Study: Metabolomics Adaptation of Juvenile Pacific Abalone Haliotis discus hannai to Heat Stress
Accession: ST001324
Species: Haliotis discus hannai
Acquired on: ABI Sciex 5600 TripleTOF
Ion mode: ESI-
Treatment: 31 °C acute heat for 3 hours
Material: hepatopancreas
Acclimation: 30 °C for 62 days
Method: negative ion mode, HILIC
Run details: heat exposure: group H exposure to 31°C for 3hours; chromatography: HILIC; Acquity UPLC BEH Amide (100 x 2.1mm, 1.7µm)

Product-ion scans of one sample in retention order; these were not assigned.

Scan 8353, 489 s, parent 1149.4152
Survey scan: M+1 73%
n mass Height
1 66.0267 43
2 827.2565 50
3 855.3357 50
4 987.3476 50
5 989.3180 100
6 1017.2443 50
7 1029.1655 50
8 1062.3987 50
9 1089.4192 100
10 1089.8599 50

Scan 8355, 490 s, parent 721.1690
n mass Height
1 173.1028 86
2 234.0514 86
3 240.0969 86
4 269.0591 86
5 272.1244 86
6 300.9707 86
7 311.0444 86
8 535.0801 100
9 539.0500 100
10 661.1176 100

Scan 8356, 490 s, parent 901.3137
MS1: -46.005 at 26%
n mass Height
1 87.0099 86
2 517.2227 86
3 540.1273 86
4 540.9703 86
5 665.1417 100
6 749.1266 100
7 751.1665 100
8 841.2347 100
9 892.2625 100
10 898.4102 100

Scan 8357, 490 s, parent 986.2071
n mass Height
1 96.9584 43
2 255.1031 100
3 503.1802 50
4 746.1448 50
5 861.1232 50
6 864.2354 50
7 866.1741 50
8 871.4512 43
9 901.1671 50
10 926.2159 50

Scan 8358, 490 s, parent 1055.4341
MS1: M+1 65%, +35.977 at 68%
n mass Height
1 173.1010 50
2 466.1483 50
3 773.2457 100
4 833.2973 100
5 891.2805 50
6 893.3290 100
7 917.8608 50
8 938.2341 50
9 977.3176 50
10 1037.3271 50

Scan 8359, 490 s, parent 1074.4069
n mass Height
1 173.0991 100
2 828.2625 100
3 979.9069 43
4 981.6321 43
5 986.2739 43
6 994.2870 50
7 1014.1933 50
8 1014.3320 50
9 1017.1627 50
10 1055.5516 100

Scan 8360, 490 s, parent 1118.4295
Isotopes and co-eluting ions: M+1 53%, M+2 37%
n mass Height
1 112.0114 43
2 142.0508 43
3 173.0973 43
4 750.2617 50
5 938.2772 50
6 998.2658 50
7 1058.1511 50
8 1058.3066 100
9 1083.1190 50
10 1088.3423 50

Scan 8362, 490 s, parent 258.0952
n mass Height
1 41.9986 6
2 61.9886 14
3 81.0339 17
4 83.0501 100
5 84.0559 10
6 126.0588 5
7 127.0374 5
8 130.0839 28
9 131.0924 9
10 170.1608 6

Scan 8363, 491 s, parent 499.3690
n mass Height
1 59.0114 27
2 61.9864 27
3 257.1407 27
4 325.1977 27
5 351.2336 27
6 421.3206 69
7 437.3084 27
8 439.3267 100
9 463.2855 27
10 469.3091 42

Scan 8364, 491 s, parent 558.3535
n mass Height
1 59.0146 15
2 61.9931 29
3 78.9538 15
4 172.0690 15
5 257.1272 15
6 269.1606 15
7 498.3154 29
8 514.3057 58
9 528.3077 100
10 540.3233 44

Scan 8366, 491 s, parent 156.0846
n mass Height
1 59.0158 100
2 60.0164 17
3 76.9711 7
4 77.9668 8
5 81.0378 7
6 96.0240 7

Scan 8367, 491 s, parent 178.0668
n mass Height
1 59.0136 100
2 76.9686 43
3 93.0387 43
4 106.0342 43
5 117.9558 43

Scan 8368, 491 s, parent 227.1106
n mass Height
1 41.9987 5
2 56.9962 9
3 59.0147 100
4 68.9940 18
5 120.9431 14
6 125.0764 9
7 145.0987 14
8 148.9736 32
9 166.9827 14
10 208.9432 9

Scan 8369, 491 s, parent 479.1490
n mass Height
1 59.0147 50
2 78.9177 50
3 87.0061 50
4 113.0177 50
5 126.0543 50
6 141.0094 50
7 145.0987 50
8 157.0140 50
9 173.1049 100
10 217.0006 100

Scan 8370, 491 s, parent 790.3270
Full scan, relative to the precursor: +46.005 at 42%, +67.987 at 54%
n mass Height
1 113.0237 100
2 126.9061 86
3 179.0533 86
4 183.0734 86
5 255.0990 86
6 281.1160 86
7 293.1142 86
8 324.2055 86
9 562.1819 100
10 730.2169 100

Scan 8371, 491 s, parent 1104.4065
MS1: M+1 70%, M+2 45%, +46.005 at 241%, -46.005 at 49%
n mass Height
1 131.0765 86
2 544.1560 86
3 720.2485 86
4 764.7162 86
5 930.2333 100
6 1044.1152 100
7 1054.3116 100
8 1054.7679 100
9 1084.9158 100
10 1095.3508 100

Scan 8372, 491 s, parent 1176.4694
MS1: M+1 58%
n mass Height
1 347.2108 43
2 366.1054 43
3 494.0901 43
4 521.1364 43
5 780.6265 43
6 831.3848 43
7 1077.4578 50
8 1116.0422 50
9 1116.3944 100
10 1158.3453 50

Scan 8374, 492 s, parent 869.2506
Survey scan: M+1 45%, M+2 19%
n mass Height
1 87.0153 100
2 173.1031 100
3 174.1029 86
4 193.0358 86
5 195.0933 86
6 255.1102 86
7 333.0478 86
8 356.2400 86
9 749.0314 100
10 809.2841 100

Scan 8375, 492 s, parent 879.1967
n mass Height
1 335.0949 100
2 543.0878 50
3 703.0975 50
4 715.0684 50
5 737.0302 50
6 759.0414 50
7 818.9917 50
8 819.1284 50
9 842.2633 50
10 870.2664 100

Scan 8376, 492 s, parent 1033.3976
n mass Height
1 40.0359 43
2 840.8732 50
3 922.8843 50
4 923.3710 100
5 951.3798 100
6 951.8957 50
7 964.1617 50
8 964.4367 50
9 973.1235 50
10 1024.3567 50

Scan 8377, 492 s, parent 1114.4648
n mass Height
1 61.9909 20
2 348.1279 20
3 730.2548 10
4 772.2974 10
5 832.3008 10
6 850.3210 10
7 892.3351 10
8 1054.3983 100
9 1084.3141 20
10 1096.3743 30

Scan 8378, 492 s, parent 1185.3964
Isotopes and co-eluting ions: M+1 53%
n mass Height
1 255.1124 50
2 420.1077 50
3 827.2650 100
4 963.3067 50
5 989.2786 50
6 1054.4166 100
7 1065.1630 50
8 1069.9014 50
9 1098.8699 50
10 1103.8647 50

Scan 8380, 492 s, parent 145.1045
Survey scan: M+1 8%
n mass Height
1 57.0004 100
2 59.0157 29
3 60.9947 67
4 61.9865 29
5 81.0390 29
6 84.0546 29

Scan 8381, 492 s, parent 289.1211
n mass Height
1 59.0114 100
2 61.9909 67
3 87.0126 29
4 89.0232 29
5 96.9696 29
6 98.0631 33
7 109.0904 29
8 125.0763 33
9 211.1488 67
10 229.1584 67

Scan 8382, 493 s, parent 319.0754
n mass Height
1 61.9887 100
2 145.0987 20
3 154.9411 6

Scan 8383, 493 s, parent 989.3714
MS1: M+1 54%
n mass Height
1 341.0998 28
2 485.1530 28
3 545.1691 28
4 647.2085 28
5 665.2328 42
6 707.2244 42
7 737.2510 28
8 749.2388 28
9 767.2518 87
10 827.2767 100

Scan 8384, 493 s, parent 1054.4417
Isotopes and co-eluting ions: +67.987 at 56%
n mass Height
1 62.0695 86
2 402.0866 86
3 441.7871 86
4 459.1302 86
5 568.2053 86
6 580.1831 86
7 665.2292 100
8 707.2281 100
9 827.2363 100
10 1024.4147 100

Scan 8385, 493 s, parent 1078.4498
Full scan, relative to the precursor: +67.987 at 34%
n mass Height
1 364.1342 50
2 546.1967 25
3 731.2460 50
4 893.3088 100
5 894.8215 25
6 898.0656 25
7 996.3717 25
8 996.9041 25
9 1018.3471 25
10 1048.3557 25

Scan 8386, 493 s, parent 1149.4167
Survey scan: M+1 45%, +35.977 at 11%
n mass Height
1 707.2244 35
2 737.2167 35
3 767.2673 35
4 809.2238 35
5 827.2686 69
6 869.2671 52
7 911.2488 35
8 957.2704 35
9 989.2958 100
10 1017.3114 87

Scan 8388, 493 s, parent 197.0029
n mass Height
1 59.0136 100
2 70.0274 7
3 75.0049 4
4 76.9698 26
5 94.9830 4
6 119.0173 44
7 136.9341 26
8 154.9411 7
9 160.9724 11
10 178.9893 61

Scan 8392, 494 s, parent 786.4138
n mass Height
1 61.9931 33
2 141.0161 33
3 255.0944 33
4 334.1462 100
5 622.2565 33
6 667.0357 33
7 708.2527 33
8 723.4691 100
9 726.2991 33
10 768.3735 67

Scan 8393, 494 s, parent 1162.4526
n mass Height
1 173.1049 100
2 309.0825 50
3 981.6553 50
4 988.2841 50
5 1002.8945 50
6 1020.1913 50
7 1026.7732 50
8 1042.2495 50
9 1072.1915 50
10 1072.5182 50

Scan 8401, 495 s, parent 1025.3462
n mass Height
1 485.1405 50
2 665.2181 50
3 749.2385 50
4 845.0872 50
5 869.2668 100
6 905.2007 100
7 911.2739 50
8 924.2885 50
9 965.2346 100
10 989.3440 100

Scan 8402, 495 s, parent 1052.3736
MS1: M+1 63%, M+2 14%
n mass Height
1 173.1066 40
2 665.2471 40
3 769.2419 40
4 827.2682 60
5 828.2670 40
6 830.2701 40
7 911.2782 40
8 912.2924 40
9 989.3307 80
10 990.3344 100

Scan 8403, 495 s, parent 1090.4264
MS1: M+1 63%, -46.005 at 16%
n mass Height
1 96.9681 21
2 173.1066 50
3 532.9403 25
4 605.1353 25
5 907.1509 25
6 911.2739 25
7 929.2812 100
8 1030.3782 25
9 1052.3040 50
10 1060.3792 25

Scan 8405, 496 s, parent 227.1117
n mass Height
1 59.0157 100
2 68.9998 20
3 71.0175 17
4 81.0352 17
5 83.0476 17
6 111.0483 20
7 120.9430 20
8 145.0919 40
9 148.9787 20
10 166.9845 20

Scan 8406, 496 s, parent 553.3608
n mass Height
1 68.9940 86
2 100.9508 86
3 125.0732 86
4 142.9837 86
5 144.0663 86
6 163.0419 86
7 181.0426 86
8 183.0676 86
9 192.9537 86
10 388.9903 100

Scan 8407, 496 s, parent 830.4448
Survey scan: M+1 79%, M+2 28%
n mass Height
1 173.1104 100
2 323.0930 100
3 326.0526 86
4 326.1998 86
5 356.2585 86
6 481.2670 86
7 486.9780 86
8 487.1703 86
9 496.2132 86
10 666.3317 100

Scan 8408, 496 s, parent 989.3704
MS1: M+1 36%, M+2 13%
n mass Height
1 485.1531 33
2 605.1909 28
3 665.2148 100
4 707.2096 34
5 749.2350 22
6 767.2441 22
7 827.2485 81
8 869.2880 39
9 911.2787 38
10 929.2988 17

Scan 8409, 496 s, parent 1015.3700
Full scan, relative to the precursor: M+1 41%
n mass Height
1 173.1048 50
2 369.2040 50
3 485.1346 50
4 503.1744 50
5 605.1805 50
6 665.1750 50
7 749.2350 50
8 767.2402 50
9 955.3324 100
10 989.3180 100

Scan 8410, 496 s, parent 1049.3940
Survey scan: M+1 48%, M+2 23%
n mass Height
1 485.1686 8
2 605.1736 8
3 665.2040 17
4 707.2208 13
5 749.2350 8
6 767.2675 8
7 827.2526 57
8 911.2744 17
9 929.3031 13
10 989.3004 100

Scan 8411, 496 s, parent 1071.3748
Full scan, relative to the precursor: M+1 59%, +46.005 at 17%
n mass Height
1 173.1067 25
2 627.1703 25
3 665.2148 50
4 687.1655 25
5 729.2144 25
6 827.2728 50
7 849.2474 100
8 891.2521 75
9 989.3224 75
10 1011.2874 100

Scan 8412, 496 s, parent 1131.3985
n mass Height
1 227.0932 12
2 729.1992 12
3 849.2474 24
4 891.2437 24
5 909.2647 12
6 951.2711 12
7 993.2514 12
8 1010.2196 12
9 1011.3232 100
10 1071.3448 36

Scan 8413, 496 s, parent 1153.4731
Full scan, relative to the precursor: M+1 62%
n mass Height
1 849.2270 50
2 931.2448 50
3 973.2283 50
4 991.3036 50
5 1011.2338 50
6 1033.1503 50
7 1033.2767 100
8 1093.2632 50
9 1109.2870 50
10 1123.3965 50

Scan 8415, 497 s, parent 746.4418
n mass Height
1 221.9261 50
2 222.8230 50
3 223.2070 50
4 224.8498 50
5 225.0521 50
6 226.2533 50
7 227.1886 100
8 229.1180 100
9 686.3773 100
10 716.4329 100

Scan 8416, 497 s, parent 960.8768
n mass Height
1 173.1012 29
2 255.1078 33
3 746.3721 100
4 802.8044 33
5 839.1296 33
6 840.2332 33
7 900.3033 33
8 929.8387 33
9 951.8303 33
10 952.3463 33

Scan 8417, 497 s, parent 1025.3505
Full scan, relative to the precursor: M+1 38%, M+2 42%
n mass Height
1 96.0212 86
2 116.9278 86
3 173.1030 100
4 827.3051 100
5 845.0713 100
6 851.2144 100
7 907.2953 100
8 963.9083 100
9 965.2352 100
10 989.2870 100

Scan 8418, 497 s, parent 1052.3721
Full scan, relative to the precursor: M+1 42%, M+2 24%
n mass Height
1 485.1500 25
2 665.2221 25
3 749.2389 50
4 750.2316 50
5 827.2728 50
6 828.2634 75
7 829.2788 25
8 989.3268 50
9 990.3349 100
10 992.3481 50

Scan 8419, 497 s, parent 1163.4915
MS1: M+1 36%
n mass Height
1 131.0330 21
2 197.0591 21
3 273.1062 21
4 342.1805 21
5 827.2849 25
6 982.1439 25
7 989.3047 100
8 1052.2863 50
9 1072.6378 25
10 1103.3274 25

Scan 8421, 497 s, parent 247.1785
n mass Height
1 59.0136 100
2 87.0441 4
3 111.0809 7
4 113.0296 4
5 115.0435 7
6 120.9445 4
7 131.0072 4
8 150.9682 7
9 168.9788 7
10 173.1252 14

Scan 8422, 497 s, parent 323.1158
n mass Height
1 59.0125 38
2 61.9876 48
3 78.9576 48
4 96.9709 29
5 132.9802 19
6 138.0365 100
7 143.0223 19
8 158.9586 38
9 195.0853 19
10 286.9062 19

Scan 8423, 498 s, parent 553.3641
n mass Height
1 61.9909 52
2 100.9451 52
3 141.0260 52
4 201.0163 52
5 295.1144 52
6 303.0272 52
7 306.9884 100
8 311.1637 100
9 340.1479 52
10 523.2941 100

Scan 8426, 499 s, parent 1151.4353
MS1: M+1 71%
n mass Height
1 173.1066 15
2 179.0549 15
3 665.2143 38
4 827.2680 23
5 929.2766 46
6 971.3170 23
7 989.2994 100
8 1031.3569 29
9 1073.3365 38
10 1091.3533 38

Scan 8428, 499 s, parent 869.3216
n mass Height
1 141.0226 33
2 161.0472 67
3 173.1028 67
4 255.1076 100
5 341.1125 33
6 369.1956 33
7 623.2728 33
8 645.0683 33
9 761.0667 67
10 809.2671 67

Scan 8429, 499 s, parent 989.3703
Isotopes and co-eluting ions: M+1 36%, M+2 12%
n mass Height
1 503.1582 23
2 545.1720 20
3 605.1835 50
4 665.2070 78
5 749.2267 42
6 767.2395 11
7 827.2720 100
8 869.2457 21
9 911.2949 25
10 929.2894 11

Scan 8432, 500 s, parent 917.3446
n mass Height
1 173.1031 8
2 341.1131 8
3 593.1929 25
4 767.2563 12
5 785.2548 20
6 797.1331 8
7 827.2612 100
8 857.2156 8
9 899.2838 20
10 917.3387 12

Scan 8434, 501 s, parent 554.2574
n mass Height
1 59.0147 42
2 61.9932 27
3 100.9466 27
4 249.0460 42
5 259.0963 42
6 272.1364 42
7 297.1460 42
8 319.1144 54
9 434.1850 100
10 476.1970 42

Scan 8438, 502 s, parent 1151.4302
n mass Height
1 503.1494 8
2 707.2210 8
3 767.2327 20
4 827.2730 47
5 911.2875 9
6 929.2820 10
7 989.3184 100
8 1031.3085 18
9 1073.3333 31
10 1091.3407 23

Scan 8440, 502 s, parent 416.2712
n mass Height
1 61.9887 100
2 112.0368 34
3 145.1004 66
4 150.0614 34
5 195.0560 34
6 212.1425 34
7 242.1746 66
8 353.2068 66
9 356.2267 66
10 380.2402 100

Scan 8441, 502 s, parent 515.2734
n mass Height
1 61.9876 100
2 453.3311 3
3 455.3201 2

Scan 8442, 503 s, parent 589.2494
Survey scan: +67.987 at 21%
n mass Height
1 61.9887 100
2 113.0267 12
3 141.0144 23
4 187.1016 23
5 244.1359 23
6 343.0311 23
7 362.9286 12
8 364.9393 12
9 406.1860 23
10 446.9417 23

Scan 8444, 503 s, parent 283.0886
n mass Height
1 41.9960 4
2 59.0136 100
3 61.9887 17
4 71.0140 4
5 78.9613 8
6 83.0566 4
7 143.0207 12
8 157.0351 21
9 201.0243 39
10 221.1710 8

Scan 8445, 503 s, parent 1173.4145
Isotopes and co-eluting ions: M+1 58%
n mass Height
1 59.0136 12
2 141.0178 12
3 173.1012 25
4 687.1730 12
5 891.2565 25
6 951.2497 25
7 986.1295 12
8 1011.2787 61
9 1053.2850 100
10 1113.3256 37

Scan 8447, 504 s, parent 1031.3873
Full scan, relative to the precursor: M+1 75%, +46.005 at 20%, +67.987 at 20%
n mass Height
1 51.9100 82
2 173.1011 100
3 678.0815 100
4 850.9515 100
5 902.3280 100
6 907.8665 82
7 971.3261 100
8 1000.8522 100
9 1001.3502 100
10 1029.8009 100

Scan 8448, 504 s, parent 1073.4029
n mass Height
1 173.1085 52
2 665.1783 52
3 707.2130 52
4 708.2299 52
5 737.2165 100
6 767.2321 100
7 827.2723 100
8 869.2709 52
9 893.2455 100
10 989.2999 100

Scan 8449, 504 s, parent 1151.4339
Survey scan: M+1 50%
n mass Height
1 737.2394 17
2 767.2476 23
3 827.2643 48
4 869.2917 17
5 911.2783 17
6 929.3283 23
7 989.3087 100
8 1031.3121 23
9 1073.3185 65
10 1091.3630 23

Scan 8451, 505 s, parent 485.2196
n mass Height
1 59.0114 33
2 61.9876 33
3 115.0405 17
4 141.0160 43
5 221.0643 33
6 311.1710 100
7 342.9502 26
8 369.2497 33
9 425.3138 26
10 467.2931 33

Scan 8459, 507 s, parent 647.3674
n mass Height
1 61.9853 61
2 101.0255 39
3 141.0142 39
4 161.0436 39
5 173.1010 39
6 194.8987 100
7 207.0156 39
8 236.9866 39
9 584.3909 61
10 603.2972 100

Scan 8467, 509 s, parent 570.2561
n mass Height
1 116.9338 71
2 117.9237 43
3 157.0596 100
4 161.0401 43
5 211.0834 29
6 288.1310 43
7 312.1684 43
8 319.1166 71
9 450.1797 57
10 526.3267 57

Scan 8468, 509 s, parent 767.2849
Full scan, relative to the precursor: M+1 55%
n mass Height
1 59.0146 12
2 83.0168 12
3 97.0304 12
4 115.0435 12
5 143.0341 25
6 161.0508 100
7 162.0475 12
8 173.1029 19
9 383.0980 12
10 677.2037 25

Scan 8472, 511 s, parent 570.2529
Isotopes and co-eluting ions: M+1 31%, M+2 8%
n mass Height
1 101.0242 13
2 116.9277 87
3 117.9267 21
4 157.0596 80
5 173.1066 16
6 259.0914 49
7 288.1261 62
8 319.1140 100
9 361.1234 16
10 450.1944 36

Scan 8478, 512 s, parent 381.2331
n mass Height
1 59.0135 21
2 94.0294 5
3 122.9729 7
4 124.0098 7
5 173.0123 20
6 174.9884 5
7 201.0222 13
8 217.0004 100
9 318.8832 5
10 337.2203 5

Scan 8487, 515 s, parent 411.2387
n mass Height
1 59.0125 100
2 60.9915 10
3 61.9865 40
4 94.0308 21
5 141.0162 10
6 159.0013 16
7 187.0594 10
8 236.9827 16
9 246.9812 41
10 319.2049 16

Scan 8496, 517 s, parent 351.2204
n mass Height
1 59.0125 22
2 61.9887 29
3 78.9214 13
4 87.0074 13
5 94.0294 100
6 113.0251 17
7 116.9278 8
8 119.0327 8
9 127.0470 8
10 184.9797 43

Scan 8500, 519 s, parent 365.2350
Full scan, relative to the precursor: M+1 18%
n mass Height
1 59.0136 43
2 61.9887 6
3 66.0358 4
4 83.0501 4
5 94.0308 53
6 96.0446 4
7 157.0386 11
8 201.0223 100
9 286.9134 16
10 327.2234 6

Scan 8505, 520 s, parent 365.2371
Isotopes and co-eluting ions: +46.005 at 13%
n mass Height
1 59.0136 60
2 61.9876 4
3 78.9601 4
4 94.0308 77
5 141.0145 6
6 157.0334 11
7 201.0224 100
8 203.1039 6
9 274.8788 6
10 286.9184 14

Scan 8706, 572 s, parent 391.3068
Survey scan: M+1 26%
n mass Height
1 45.9946 7
2 59.0125 100
3 61.9887 67
4 87.0100 7
5 141.0160 41
6 143.0190 7
7 149.0079 7
8 246.9831 11
9 248.9770 18
10 252.9173 7

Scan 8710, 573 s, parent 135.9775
n mass Height
1 42.0005 36
2 61.9864 36
3 66.0118 64
4 79.9621 64
5 80.9668 100
6 82.9604 36
7 95.9495 36
8 100.9295 64
9 105.9588 36
10 118.0319 36

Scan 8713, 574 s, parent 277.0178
n mass Height
1 40.0199 17
2 43.0000 11
3 61.9887 100
4 176.9252 28
5 178.0560 11
6 196.9722 11
7 214.9125 28
8 236.9846 17
9 240.9099 28
10 258.9129 53

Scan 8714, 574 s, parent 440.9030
n mass Height
1 61.9887 50
2 194.9401 50
3 217.0066 100
4 258.9355 75
5 276.9444 50
6 280.9037 100
7 298.9143 50
8 340.8688 50
9 358.8758 50
10 362.9150 50

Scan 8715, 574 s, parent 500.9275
n mass Height
1 254.9641 50
2 255.1010 75
3 276.9397 100
4 336.8952 50
5 340.8688 50
6 358.8864 75
7 380.8896 50
8 421.3266 75
9 422.8770 100
10 439.3270 75

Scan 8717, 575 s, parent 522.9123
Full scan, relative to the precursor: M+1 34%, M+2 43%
n mass Height
1 59.0157 50
2 61.9898 50
3 141.0227 50
4 217.0066 50
5 276.9397 75
6 358.9423 100
7 362.9203 75
8 380.9143 75
9 384.8907 75
10 422.8712 75

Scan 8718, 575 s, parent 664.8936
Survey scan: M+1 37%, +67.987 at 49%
n mass Height
1 59.0146 100
2 141.0143 100
3 440.9367 75
4 462.8593 50
5 500.8379 50
6 504.9158 50
7 522.9372 75
8 526.8522 50
9 544.8802 75
10 602.7317 50

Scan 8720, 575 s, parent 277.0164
n mass Height
1 40.0225 16
2 42.9982 8
3 61.9887 94
4 176.9252 40
5 180.9764 16
6 214.9105 32
7 240.9143 24
8 248.9815 16
9 258.9243 100
10 277.0146 16

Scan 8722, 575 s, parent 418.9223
n mass Height
1 59.0114 60
2 61.9909 40
3 172.9606 40
4 194.9342 100
5 254.9440 80
6 258.9333 80
7 276.9445 60
8 318.8832 80
9 340.8715 80
10 358.8759 80

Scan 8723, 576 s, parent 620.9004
n mass Height
1 59.0114 100
2 61.9887 50
3 141.0127 100
4 142.9938 50
5 276.9538 50
6 358.9318 50
7 380.9199 50
8 418.8123 50
9 438.9089 50
10 500.7846 100

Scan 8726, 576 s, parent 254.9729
n mass Height
1 41.9996 49
2 59.0136 9
3 76.9735 9
4 78.9189 9
5 80.9176 73
6 131.0796 14
7 136.9374 37
8 154.9446 100
9 172.9588 14
10 176.9346 14

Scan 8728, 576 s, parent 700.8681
n mass Height
1 59.0125 100
2 141.0127 100
3 520.8890 50
4 524.8254 50
5 540.8302 100
6 558.7516 50
7 558.8944 50
8 582.7788 100
9 622.7927 100
10 664.7581 100

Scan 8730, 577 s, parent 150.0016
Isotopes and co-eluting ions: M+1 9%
n mass Height
1 41.9977 100
2 42.4800 10
3 61.9887 10
4 79.9534 10

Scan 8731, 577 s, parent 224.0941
n mass Height
1 60.0153 29
2 61.9864 33
3 107.0407 29
4 118.0427 100
5 123.0071 29
6 126.0699 29
7 167.0751 33
8 179.0249 33
9 181.0500 33
10 195.0676 33

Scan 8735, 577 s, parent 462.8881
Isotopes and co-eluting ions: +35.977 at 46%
n mass Height
1 59.0135 67
2 60.9947 100
3 61.9909 67
4 200.9444 33
5 216.9983 33
6 223.0284 33
7 280.9060 33
8 320.9517 67
9 362.9149 67
10 364.8691 33

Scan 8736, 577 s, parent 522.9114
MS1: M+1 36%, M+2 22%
n mass Height
1 59.0135 50
2 141.0143 50
3 224.0327 50
4 276.9326 50
5 280.9908 50
6 340.8765 50
7 358.8677 100
8 362.9149 50
9 380.8759 100
10 422.8683 100

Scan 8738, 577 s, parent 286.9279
n mass Height
1 59.0146 36
2 60.0196 5
3 60.9914 16
4 83.0514 21
5 112.9504 5
6 180.9933 10
7 214.9166 21
8 225.1616 100
9 227.1905 10
10 232.9263 48

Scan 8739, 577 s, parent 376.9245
n mass Height
1 59.0135 67
2 61.9931 67
3 188.9378 33
4 196.9327 67
5 220.1458 33
6 225.1700 67
7 258.9173 67
8 274.8669 33
9 294.8994 67
10 340.8661 100

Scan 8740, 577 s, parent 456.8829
n mass Height
1 59.0125 100
2 61.9875 100
3 222.1206 50
4 254.9102 50
5 276.9396 100
6 280.9060 50
7 283.0818 50
8 296.9276 100
9 336.9054 100
10 358.8890 100

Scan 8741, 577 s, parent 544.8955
n mass Height
1 59.0125 100
2 61.9920 50
3 141.0160 50
4 300.8830 50
5 320.8787 50
6 362.9149 100
7 380.8978 50
8 384.8768 50
9 420.7844 50
10 444.8997 100

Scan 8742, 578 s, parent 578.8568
n mass Height
1 59.0125 67
2 60.9958 33
3 126.9060 67
4 141.0176 100
5 142.9920 33
6 270.9481 33
7 352.9398 67
8 418.8609 100
9 500.8409 100
10 516.8139 67

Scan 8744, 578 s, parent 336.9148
n mass Height
1 43.0027 10
2 59.0157 21
3 172.9549 51
4 176.9344 21
5 194.9419 31
6 236.8936 21
7 240.8901 21
8 258.9240 98
9 274.8760 59
10 318.8754 100

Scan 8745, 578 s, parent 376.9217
n mass Height
1 59.0124 100
2 60.9946 25
3 216.8905 25
4 220.1499 25
5 256.9626 25
6 258.9285 25
7 274.8807 25
8 276.8834 25
9 294.9065 50
10 340.8737 50

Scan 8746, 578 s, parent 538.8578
n mass Height
1 59.0167 50
2 141.0159 100
3 358.8968 100
4 378.9419 50
5 380.9113 50
6 418.8061 50
7 422.8449 50
8 442.8122 50
9 460.8145 50
10 460.9261 50
